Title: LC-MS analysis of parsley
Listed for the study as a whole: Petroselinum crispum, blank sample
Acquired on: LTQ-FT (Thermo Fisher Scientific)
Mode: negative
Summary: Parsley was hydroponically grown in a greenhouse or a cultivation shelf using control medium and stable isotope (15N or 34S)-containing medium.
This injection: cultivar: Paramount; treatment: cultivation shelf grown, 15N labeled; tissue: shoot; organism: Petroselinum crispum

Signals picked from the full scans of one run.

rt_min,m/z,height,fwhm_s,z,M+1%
44.65,458.1879,2.7e4,12,-,-
44.65,675.2505,2.5e4,20,-,-
44.65,621.2764,2.4e4,20,1,30
44.69,697.2657,3.7e4,24,-,-
44.72,1017.4404,3.2e4,16,-,-
44.72,827.2986,3.1e4,10,-,-
44.72,611.1615,2.7e4,14,-,-
44.72,461.2394,2.3e4,30,-,-
44.72,781.3508,2.2e4,14,1,34
44.75,431.0985,9.2e4,12,1,25
44.75,565.1563,6.8e4,12,1,25
44.75,547.2035,6.7e4,14,1,18
44.75,565.1777,3.3e4,17,1,26
44.75,863.2619,3.3e4,10,-,-
44.75,501.1617,3.1e4,10,-,-
44.78,781.2293,9.7e4,17,1,50
44.78,513.2557,4.0e4,15,-,-
44.78,453.1399,3.8e4,14,-,-
44.78,561.1827,3.5e4,14,-,-
44.78,699.3813,3.4e4,12,1,33
44.78,933.3239,3.3e4,12,1,54
44.78,511.2399,2.4e4,15,-,-
44.78,761.3244,2.3e4,12,-,-
44.78,515.1774,2.2e4,12,-,-
44.82,693.1315,1.0e5,15,1,32
44.82,843.1998,7.8e4,13,1,49
44.82,431.1562,7.3e4,17,-,-
44.82,863.2024,5.1e4,13,1,30
44.82,1087.2813,4.9e4,11,1,47
44.82,977.2578,4.6e4,13,1,47
44.82,959.3040,3.8e4,15,1,60
44.82,1019.4582,3.5e4,36,-,-
44.82,915.3514,3.1e4,15,1,55
44.82,875.3194,3.0e4,17,1,56
44.82,779.2816,2.8e4,15,-,-
44.82,819.2364,2.6e4,13,-,-
44.86,759.2186,6.4e4,17,1,47
44.86,879.3502,5.9e4,13,1,37
44.86,599.2560,5.1e4,15,1,24
44.86,525.1831,3.7e4,19,-,-
44.86,1109.3692,3.3e4,17,1,61
44.86,861.1496,2.3e4,9,-,-
44.89,1227.3106,1.2e5,21,1,60
44.89,927.2782,8.5e4,13,1,45
44.89,1011.3577,6.6e4,13,1,48
44.89,937.2838,6.4e4,15,1,58
44.89,923.3414,5.8e4,13,1,38
44.89,1105.2350,5.3e4,13,1,58
44.89,545.1158,5.2e4,21,-,-
44.89,845.2167,4.0e4,17,-,-
44.89,1267.3939,3.8e4,11,1,64
44.89,1235.2994,3.5e4,22,-,-
44.89,1223.3007,3.4e4,26,1,86
44.89,827.2626,3.4e4,19,-,-
44.89,865.2999,3.2e4,13,-,-
44.89,947.4124,2.9e4,21,1,49
44.89,877.2986,2.8e4,9,-,-
44.89,1257.3213,2.6e4,11,1,72
44.89,1255.3646,2.6e4,9,-,-
44.89,347.1171,2.6e4,17,-,-
44.89,971.3058,2.5e4,9,-,-
44.93,933.4346,5.4e4,13,1,53
44.93,413.0973,3.9e4,26,-,-
44.93,823.2211,3.1e4,17,-,-
44.93,885.3038,2.4e4,26,-,-
44.93,841.2785,2.3e4,19,-,-
44.93,981.3834,2.2e4,15,-,-
44.97,823.1696,7.4e4,19,-,-
44.97,1117.2929,5.7e4,19,1,55
44.97,991.4785,5.1e4,13,-,-
44.97,817.2609,5.0e4,13,-,-
44.97,921.2462,4.8e4,24,1,39
44.97,1069.4017,4.3e4,9,1,50
44.97,985.3216,4.0e4,13,-,-
44.97,881.2894,3.8e4,24,1,34
44.97,966.1294,3.7e4,66,-,-
44.97,935.1561,3.7e4,22,1,42
44.97,717.1172,3.6e4,17,-,-
44.97,614.1668,2.8e4,32,-,-
44.97,919.1938,2.3e4,24,-,-
44.97,1164.2804,2.3e4,11,-,-
44.97,567.3390,2.2e4,13,-,-
44.97,881.3083,2.2e4,19,-,-
44.97,1313.4008,2.1e4,22,-,-
44.97,963.5444,2.1e4,35,-,-
45.01,964.8352,9.7e4,66,-,-
45.01,750.2100,8.5e4,68,-,-
45.01,747.0977,7.4e4,66,-,-
45.01,325.0931,5.6e4,19,-,-
45.01,675.7541,5.6e4,68,-,-
45.01,775.1594,5.5e4,15,-,-
45.01,610.5740,5.0e4,68,-,-
45.01,614.1912,4.9e4,20,1,59
45.01,176.2517,4.3e4,22,-,-
45.01,552.7730,3.5e4,15,-,-
45.01,520.7158,3.5e4,66,-,-
45.01,480.1752,2.7e4,73,-,-
45.01,940.2139,2.4e4,9,-,-
45.01,469.1495,2.3e4,26,-,-
45.01,749.4298,2.3e4,41,-,-
